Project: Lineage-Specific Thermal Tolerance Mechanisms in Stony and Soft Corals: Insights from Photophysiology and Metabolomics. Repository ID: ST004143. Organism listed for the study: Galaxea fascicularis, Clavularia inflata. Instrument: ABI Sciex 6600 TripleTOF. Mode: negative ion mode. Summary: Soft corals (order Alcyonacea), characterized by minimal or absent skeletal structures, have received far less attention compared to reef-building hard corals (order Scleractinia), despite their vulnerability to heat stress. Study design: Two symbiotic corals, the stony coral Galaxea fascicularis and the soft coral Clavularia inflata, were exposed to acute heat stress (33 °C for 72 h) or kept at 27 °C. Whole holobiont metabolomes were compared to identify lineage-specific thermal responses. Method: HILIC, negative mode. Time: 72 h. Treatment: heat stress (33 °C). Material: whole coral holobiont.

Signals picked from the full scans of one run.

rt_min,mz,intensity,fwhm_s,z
5.33,742.4068,3.3e3,3,-
5.33,587.2770,2.7e3,3,1
5.34,282.0376,1.1e4,3,1
5.34,264.0280,8.7e3,3,-
5.36,419.0634,2.7e4,3,1
5.36,363.0737,1.0e4,4,1
5.36,418.0666,6.1e3,4,-
5.37,497.0219,3.5e3,3,-
5.37,854.4015,2.9e3,3,-
5.38,264.0543,4.3e3,3,-
5.38,320.8359,2.4e3,5,-
5.39,330.1190,3.2e3,4,-
5.39,254.8675,2.7e3,3,-
5.39,408.0951,2.6e3,3,-
5.39,364.1060,2.4e3,4,1
5.42,256.9391,4.4e3,6,-
5.43,472.0016,4.6e3,5,-
5.43,234.1340,4.2e3,4,-
5.43,141.0664,3.9e3,4,-
5.43,473.9828,3.4e3,4,-
5.43,470.0208,3.2e3,3,-
5.43,160.0975,2.5e3,4,-
5.43,538.7282,2.4e3,9,-
5.44,160.9491,2.1e4,10,1
5.44,438.7724,4.4e3,10,-
5.44,192.9570,2.6e3,10,-
5.45,179.0558,2.8e4,3,1
5.45,354.9319,1.1e4,4,-
5.45,570.7250,1.1e4,7,-
5.45,574.6963,6.4e3,9,-
5.45,734.6740,5.0e3,7,-
5.45,710.6269,4.7e3,8,-
5.45,808.6020,3.7e3,8,-
5.45,626.6898,3.0e3,8,-
5.45,686.7300,2.8e3,5,-
5.45,272.9695,2.8e3,8,-
5.45,557.3381,2.7e3,5,-
5.45,412.9563,2.4e3,7,-
5.46,588.8314,3.1e4,5,1
5.46,432.8135,2.9e4,8,1
